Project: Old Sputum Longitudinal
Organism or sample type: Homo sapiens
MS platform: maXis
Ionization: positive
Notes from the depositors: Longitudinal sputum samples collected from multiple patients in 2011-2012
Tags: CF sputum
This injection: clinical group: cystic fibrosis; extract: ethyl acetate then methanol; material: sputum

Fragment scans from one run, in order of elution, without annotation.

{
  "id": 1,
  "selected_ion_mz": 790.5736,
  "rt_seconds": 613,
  "peaks": [[156.903,140],[184.069,1000],[185.070,288],[186.068,142],[257.207,106],[257.293,106],[258.201,127],[259.080,124],[260.138,145],[260.161,249],[261.169,119],[265.249,104],[339.277,114],[352.284,130],[353.274,119],[354.018,122],[464.959,117],[491.382,135],[525.640,137],[550.326,127],[553.385,166],[587.544,132],[589.543,145],[590.548,117],[591.965,137],[605.551,629],[605.768,109],[606.551,409],[607.568,228],[699.901,127],[709.963,124],[729.530,106],[735.874,117],[788.541,114],[788.617,225],[788.887,119]]
}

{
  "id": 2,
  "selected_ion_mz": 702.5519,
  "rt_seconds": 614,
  "peaks": [[97.100,151],[156.184,108],[160.099,115],[170.089,117],[171.079,127],[172.104,292],[173.074,1000],[174.071,105],[175.116,232],[176.098,96],[176.135,117],[177.103,108],[184.071,242],[215.926,93],[254.023,115],[261.250,115],[279.268,146],[280.274,105],[284.302,103],[313.174,349],[314.182,105],[314.268,127],[339.290,859],[340.283,156],[345.236,117],[347.109,120],[364.259,182],[365.266,96],[504.523,127],[540.518,115],[553.389,323],[554.397,287],[555.385,189],[561.518,132],[562.519,146],[605.421,110]]
}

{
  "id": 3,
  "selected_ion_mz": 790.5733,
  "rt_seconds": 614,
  "peaks": [[125.091,223],[133.076,245],[154.137,206],[159.132,193],[167.076,275],[184.068,1000],[185.067,206],[186.067,167],[187.888,103],[193.863,103],[200.087,206],[257.086,150],[258.277,146],[259.151,219],[260.158,236],[261.131,245],[263.018,210],[264.181,266],[267.265,232],[323.280,150],[509.289,146],[526.347,219],[547.935,112],[591.588,137],[605.546,910],[605.607,133],[606.444,133],[606.551,506],[608.553,189],[617.543,133],[735.535,301],[735.615,124],[769.655,120],[787.592,129],[787.631,137],[788.627,193]]
}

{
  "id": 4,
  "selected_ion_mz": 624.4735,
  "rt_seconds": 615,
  "peaks": [[94.057,1000],[94.077,272],[133.081,335],[163.073,374],[178.113,171],[290.891,222],[291.706,171],[313.175,279],[315.168,152],[346.219,215],[349.113,222],[443.187,260],[455.115,297],[468.923,260],[532.379,260],[553.380,430],[554.375,272],[555.368,190],[555.399,240],[556.396,177],[621.419,196],[622.416,70]]
}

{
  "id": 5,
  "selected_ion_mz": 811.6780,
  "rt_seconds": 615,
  "peaks": [[104.923,246],[146.984,326],[184.067,1000],[184.129,63],[184.205,103],[185.073,223],[186.160,292],[207.992,337],[277.165,371],[279.086,286],[279.119,383],[280.190,211],[281.197,234],[284.144,240],[284.332,194],[337.268,337],[340.410,166],[363.283,274],[381.180,246],[384.364,143],[446.350,51],[531.411,229],[550.008,286],[550.373,920],[550.498,286],[550.883,274],[553.396,154],[593.398,166],[667.586,217],[668.594,46],[751.537,211],[794.647,154],[794.692,126]]
}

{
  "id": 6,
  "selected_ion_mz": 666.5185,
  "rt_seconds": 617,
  "peaks": [[104.995,455],[131.167,339],[132.153,393],[133.090,393],[134.109,491],[136.105,1000],[137.025,116],[137.106,884],[138.047,295],[143.102,482],[177.108,339],[207.024,143],[263.215,277],[279.092,232],[283.259,348],[291.193,330],[312.288,312],[345.194,330],[359.252,277],[399.257,357],[440.806,152],[443.278,268],[444.221,170],[643.573,357],[663.466,438],[664.423,312],[664.459,259]]
}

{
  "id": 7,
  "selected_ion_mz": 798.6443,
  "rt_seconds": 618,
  "peaks": [[55.031,56],[91.938,57],[123.085,75],[131.021,64],[150.070,61],[181.145,72],[184.068,1000],[185.072,59],[187.130,56],[198.943,59],[217.173,66],[249.122,59],[265.109,61],[266.150,77],[267.112,61],[268.104,66],[269.141,67],[300.066,67],[309.156,77],[401.211,64],[409.269,59],[419.251,67],[467.970,61],[492.272,91],[522.560,57],[553.374,87],[554.393,73],[559.365,82],[589.551,57],[603.589,66],[735.529,97],[736.565,72],[758.516,61],[768.500,66],[795.600,72],[796.640,61]]
}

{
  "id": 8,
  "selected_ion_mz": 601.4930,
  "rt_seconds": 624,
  "peaks": [[157.062,268],[164.981,500],[165.975,274],[166.976,226],[178.997,716],[179.995,253],[180.973,226],[187.081,295],[193.011,237],[194.991,1000],[197.007,811],[198.986,216],[210.986,505],[213.000,295],[225.219,221],[228.997,511],[231.972,274],[247.999,311],[249.076,332],[250.075,305],[251.076,253],[265.072,263],[267.088,274],[281.106,752],[282.103,447],[297.107,232],[348.407,242],[350.214,289],[361.132,216],[369.349,253],[369.712,337],[417.266,232],[433.411,247],[435.270,311],[469.293,326],[599.901,284]]
}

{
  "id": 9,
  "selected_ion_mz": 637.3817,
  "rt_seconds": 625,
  "peaks": [[108.075,59],[133.076,77],[143.012,57],[162.112,66],[163.068,62],[173.143,71],[186.119,76],[209.080,74],[209.876,63],[215.915,76],[225.981,69],[252.197,62],[253.067,70],[284.178,57],[311.298,67],[316.345,76],[345.202,57],[349.116,77],[351.196,203],[360.282,60],[367.126,71],[401.164,59],[407.296,63],[433.287,60],[447.002,74],[447.242,69],[462.324,57],[540.822,69],[569.383,1000],[570.388,485],[571.396,140],[572.381,59],[577.508,74],[601.495,165],[633.459,59],[635.619,76]]
}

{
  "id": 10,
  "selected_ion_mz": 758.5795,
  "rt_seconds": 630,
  "peaks": [[124.992,48],[184.068,1000],[185.071,72]]
}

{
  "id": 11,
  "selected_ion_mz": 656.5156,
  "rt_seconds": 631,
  "peaks": [[57.890,75],[102.077,70],[121.060,69],[122.092,82],[133.060,65],[137.056,78],[142.121,60],[161.055,131],[179.065,77],[180.070,64],[193.130,60],[197.067,56],[201.127,89],[206.118,58],[207.060,81],[208.067,75],[208.133,59],[209.067,64],[225.071,1000],[226.070,232],[241.105,55],[243.084,235],[258.223,56],[264.262,61],[307.243,74],[311.301,55],[311.814,56],[338.200,65],[343.124,66],[381.305,55],[398.329,58],[467.347,55],[480.400,55],[495.257,56],[591.486,97],[643.572,61]]
}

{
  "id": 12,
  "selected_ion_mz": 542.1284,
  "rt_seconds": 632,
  "peaks": [[75.985,156],[104.994,1000],[115.015,171],[139.031,145],[145.099,188],[147.059,145],[149.038,148],[167.045,151],[173.140,173],[208.033,176],[251.171,151],[262.218,136],[273.237,153],[281.044,216],[283.047,301],[284.052,153],[299.059,401],[300.058,409],[300.090,190],[301.057,685],[302.058,159],[303.056,242],[311.288,213],[334.100,136],[344.018,136],[345.006,151],[346.978,236],[349.180,139],[358.268,136],[368.699,165],[412.003,156],[417.026,185],[418.034,270],[419.033,256],[423.003,176],[540.341,148]]
}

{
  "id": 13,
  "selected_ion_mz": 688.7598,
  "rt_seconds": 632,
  "peaks": [[117.086,353],[154.970,382],[161.105,347],[184.067,503],[214.157,393],[219.157,301],[223.139,364],[240.133,260],[279.129,376],[281.931,306],[296.099,330],[312.179,341],[317.173,260],[326.179,283],[335.170,324],[356.189,260],[363.017,306],[371.205,266],[454.241,289],[478.949,324],[520.983,306],[526.849,312],[549.304,254],[566.905,254],[621.518,260],[667.232,815],[667.748,717],[668.231,1000],[668.744,647],[669.238,647],[669.734,474],[670.236,353],[685.256,266],[685.422,283],[686.266,266],[687.007,353]]
}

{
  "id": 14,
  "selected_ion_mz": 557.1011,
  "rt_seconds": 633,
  "peaks": [[136.862,191],[151.020,225],[151.968,161],[169.044,242],[187.051,182],[192.155,242],[213.222,157],[217.021,186],[221.135,220],[236.169,229],[263.195,199],[265.191,208],[282.273,237],[299.322,161],[301.063,195],[307.148,203],[311.119,229],[313.176,1000],[313.668,161],[314.182,970],[315.179,534],[316.175,169],[345.083,186],[357.064,153],[372.180,259],[379.004,161],[496.306,161],[501.403,250],[553.382,153],[553.429,157],[553.630,169],[554.276,153],[554.396,356],[554.623,186],[555.390,199],[555.462,309]]
}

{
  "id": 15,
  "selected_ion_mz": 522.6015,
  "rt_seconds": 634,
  "peaks": [[133.074,119],[148.190,158],[149.040,153],[151.032,127],[166.863,110],[207.025,116],[223.065,172],[225.036,102],[240.093,144],[251.306,110],[266.995,90],[267.128,96],[281.051,186],[282.312,73],[285.184,155],[292.188,138],[299.060,282],[300.060,88],[301.059,127],[326.960,62],[329.952,119],[333.144,158],[343.002,90],[345.198,164],[353.157,104],[360.025,90],[361.026,104],[415.220,124],[416.206,150],[449.356,73],[481.281,150],[485.060,133],[501.951,124],[506.593,82],[520.479,90],[522.597,1000]]
}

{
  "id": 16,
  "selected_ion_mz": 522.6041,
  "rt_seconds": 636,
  "peaks": [[115.960,836],[129.980,738],[167.007,655],[172.952,623],[173.077,590],[210.990,508],[223.053,688],[225.039,393],[284.291,770],[293.169,770],[295.291,950],[298.744,885],[299.056,1000],[299.116,344],[301.056,705],[312.169,672],[318.201,770],[321.279,328],[343.024,443],[357.884,344],[359.202,606],[361.037,524],[365.086,754],[387.264,770],[409.133,754],[414.292,508],[419.271,590],[431.664,688],[447.237,1000],[476.822,410],[481.975,786],[483.492,770],[503.218,606],[517.429,459],[520.529,754],[520.579,508]]
}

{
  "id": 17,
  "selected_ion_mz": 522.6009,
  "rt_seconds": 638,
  "peaks": [[123.112,15],[133.076,118],[220.907,92],[225.040,86],[225.087,71],[227.212,43],[233.863,123],[241.096,127],[268.261,112],[270.295,30],[283.263,92],[298.342,105],[300.059,110],[322.000,71],[353.143,112],[355.292,103],[355.330,69],[360.195,71],[387.166,62],[408.063,86],[418.250,90],[442.207,67],[449.243,95],[487.451,84],[507.301,90],[519.209,82],[520.298,86],[520.384,41],[520.570,80],[520.956,105],[522.594,1000]]
}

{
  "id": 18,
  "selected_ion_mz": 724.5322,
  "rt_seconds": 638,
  "peaks": [[120.961,414],[133.083,270],[164.000,443],[184.069,1000],[186.135,240],[203.155,257],[225.040,224],[231.157,279],[255.045,215],[266.180,228],[269.098,215],[279.264,519],[285.003,219],[293.312,274],[308.147,316],[311.178,215],[331.190,224],[333.122,211],[339.290,895],[340.212,215],[360.214,228],[386.239,329],[441.239,224],[502.339,257],[512.350,262],[554.422,215],[555.406,219],[635.418,215],[639.059,224],[667.530,211],[681.479,262],[682.484,641],[683.220,270],[721.595,274],[722.555,219],[724.525,738]]
}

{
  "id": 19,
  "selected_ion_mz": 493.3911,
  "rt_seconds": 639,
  "peaks": [[156.980,221],[169.881,52],[222.246,65],[223.133,216],[225.049,151],[249.144,199],[265.006,177],[269.134,411],[269.919,65],[270.129,177],[286.924,169],[311.930,113],[312.975,186],[335.990,195],[339.823,173],[342.078,208],[353.180,173],[354.333,216],[373.182,247],[375.195,165],[375.284,130],[380.994,87],[381.260,1000],[382.257,247],[406.197,139],[432.227,182],[446.821,173],[450.150,125],[459.288,56],[460.811,169],[473.250,147],[474.289,199],[490.170,82],[490.244,169],[491.307,182],[491.430,212]]
}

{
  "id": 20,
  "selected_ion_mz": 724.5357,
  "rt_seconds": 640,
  "peaks": [[97.092,219],[110.890,262],[125.002,240],[133.085,219],[164.003,468],[173.020,228],[173.148,236],[177.058,325],[177.103,224],[184.068,738],[185.076,232],[191.122,274],[228.091,228],[251.117,274],[269.207,236],[286.136,266],[290.142,215],[304.220,300],[309.152,274],[339.283,692],[350.214,249],[361.272,219],[401.248,232],[429.279,295],[508.427,232],[520.965,224],[525.379,253],[525.525,245],[584.500,274],[630.773,257],[681.482,1000],[683.284,240],[685.441,266],[710.594,228],[721.595,215],[724.529,342]]
}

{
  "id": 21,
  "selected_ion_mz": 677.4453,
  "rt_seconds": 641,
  "peaks": [[133.078,350],[146.109,500],[148.113,480],[151.081,590],[184.078,650],[187.127,670],[250.251,480],[267.288,430],[271.222,570],[305.109,360],[309.045,510],[309.286,380],[313.263,480],[328.054,430],[337.085,410],[353.101,460],[391.212,490],[394.241,580],[439.296,380],[499.040,330],[519.372,450],[545.389,420],[551.324,350],[558.208,360],[573.404,420],[586.223,1000],[606.394,610],[627.524,380],[634.205,410],[663.449,420],[663.890,460],[674.342,490],[674.580,360],[675.391,430],[675.493,340],[675.551,410]]
}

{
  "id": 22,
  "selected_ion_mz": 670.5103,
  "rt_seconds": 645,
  "peaks": [[121.095,548],[123.120,667],[168.060,607],[204.075,488],[207.090,500],[208.125,738],[215.161,500],[235.234,691],[238.996,548],[250.871,476],[268.258,607],[269.266,488],[276.122,631],[277.123,679],[281.040,1000],[283.269,607],[295.196,595],[305.216,810],[320.146,476],[355.123,453],[377.688,548],[385.141,762],[391.252,440],[406.156,583],[423.175,536],[439.216,524],[495.336,524],[503.325,476],[534.511,500],[551.544,905],[558.376,453],[559.386,846],[581.382,691],[585.323,667],[613.523,571],[622.624,440]]
}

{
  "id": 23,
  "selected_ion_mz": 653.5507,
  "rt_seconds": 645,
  "peaks": [[122.089,108],[133.053,112],[186.122,134],[190.010,125],[192.129,140],[197.073,134],[207.060,218],[212.096,103],[218.115,101],[225.072,1000],[226.076,121],[239.150,110],[243.084,239],[250.251,101],[253.065,131],[262.104,101],[264.118,427],[265.124,149],[267.079,108],[269.096,108],[269.246,123],[280.117,142],[282.128,170],[337.026,112],[337.198,369],[350.113,103],[355.214,108],[356.211,119],[371.159,116],[407.296,112],[519.408,114],[562.357,129],[616.839,106],[649.441,106],[651.404,179],[651.892,116]]
}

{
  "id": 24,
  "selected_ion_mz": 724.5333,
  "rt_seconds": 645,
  "peaks": [[55.005,236],[109.965,296],[117.085,301],[120.960,261],[126.011,301],[136.123,241],[145.092,266],[151.152,355],[157.112,301],[163.139,227],[164.003,951],[173.075,232],[184.069,641],[186.103,251],[196.105,271],[213.111,261],[223.154,236],[242.286,227],[247.232,241],[281.050,301],[289.193,232],[313.185,261],[313.217,241],[339.288,744],[340.299,271],[364.270,236],[386.230,434],[392.733,320],[396.281,246],[508.350,271],[516.402,227],[667.547,251],[681.476,1000],[682.494,379],[722.581,266],[724.530,665]]
}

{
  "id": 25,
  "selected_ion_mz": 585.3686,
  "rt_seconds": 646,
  "peaks": [[177.115,187],[186.118,153],[191.171,156],[200.188,199],[209.804,178],[245.143,156],[256.263,187],[259.163,209],[263.199,187],[281.090,140],[284.287,203],[295.168,159],[298.302,171],[300.279,143],[305.181,134],[311.304,140],[312.163,227],[313.079,131],[313.177,1000],[313.312,137],[314.164,159],[314.190,131],[315.174,146],[324.198,168],[342.217,168],[345.151,399],[346.146,193],[347.152,128],[427.273,153],[445.236,184],[459.325,131],[461.246,137],[481.363,174],[524.325,165],[551.454,131],[582.604,146]]
}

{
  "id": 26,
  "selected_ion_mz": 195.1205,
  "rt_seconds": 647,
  "peaks": [[93.053,452],[107.078,365],[108.073,476],[109.869,95],[110.933,341],[122.087,389],[122.127,87],[123.092,595],[132.876,302],[135.099,413],[136.107,357],[137.013,540],[137.961,341],[138.120,484],[138.138,183],[140.055,429],[150.123,786],[151.047,294],[151.931,222],[152.127,540],[158.076,413],[162.109,421],[164.096,325],[167.068,429],[168.075,1000],[169.068,468],[171.047,436],[178.060,341],[179.057,429],[181.088,429],[182.092,349]]
}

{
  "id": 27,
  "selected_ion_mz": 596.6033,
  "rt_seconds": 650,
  "peaks": [[47.980,98],[89.053,107],[103.071,121],[117.079,116],[133.081,105],[152.029,146],[177.108,244],[249.716,144],[251.089,96],[254.248,123],[264.264,100],[276.079,126],[281.093,112],[281.687,123],[283.252,100],[285.016,160],[304.032,146],[311.293,662],[312.289,203],[312.324,514],[313.266,100],[313.325,228],[315.248,98],[321.161,137],[340.354,128],[369.295,96],[449.293,94],[451.268,132],[474.756,130],[483.978,121],[524.321,107],[585.428,107],[594.445,100],[594.523,107],[594.567,112],[596.598,1000]]
}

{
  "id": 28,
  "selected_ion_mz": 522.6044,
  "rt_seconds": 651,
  "peaks": [[106.061,723],[122.089,615],[130.989,1000],[211.074,969],[240.256,569],[247.135,707],[250.248,477],[268.268,846],[270.259,585],[282.052,492],[286.274,846],[288.686,400],[298.198,462],[299.061,723],[337.691,646],[342.023,692],[403.279,723],[437.334,769],[441.412,492],[461.323,707],[477.248,354],[479.306,585],[482.207,892],[487.385,492],[504.692,492],[515.381,446],[516.406,554],[520.424,585],[520.533,462],[520.570,354],[520.679,339]]
}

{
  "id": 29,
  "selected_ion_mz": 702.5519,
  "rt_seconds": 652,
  "peaks": [[66.056,56],[146.112,89],[155.004,61],[191.047,58],[223.058,123],[276.869,68],[279.261,93],[281.046,127],[283.039,67],[286.002,85],[297.079,123],[299.058,190],[299.102,63],[300.070,62],[313.271,77],[339.286,1000],[340.289,225],[341.013,115],[355.066,345],[356.063,75],[357.058,161],[359.028,113],[361.027,71],[364.260,146],[371.096,157],[372.098,86],[418.025,57],[429.086,173],[430.086,60],[433.924,69],[445.113,66],[446.141,58],[447.131,54],[561.518,123],[591.373,62],[667.556,62]]
}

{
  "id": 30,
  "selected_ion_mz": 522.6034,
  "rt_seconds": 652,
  "peaks": [[133.076,820],[160.976,606],[244.736,393],[250.250,737],[251.243,1000],[253.252,672],[257.238,852],[270.321,934],[289.156,770],[298.335,524],[320.128,770],[378.291,590],[382.431,820],[405.106,737],[406.332,721],[421.237,508],[424.436,721],[430.264,639],[432.350,459],[451.314,574],[461.302,721],[467.282,688],[471.152,623],[480.207,590],[480.460,574],[519.371,590],[519.428,721],[520.546,885],[520.587,852]]
}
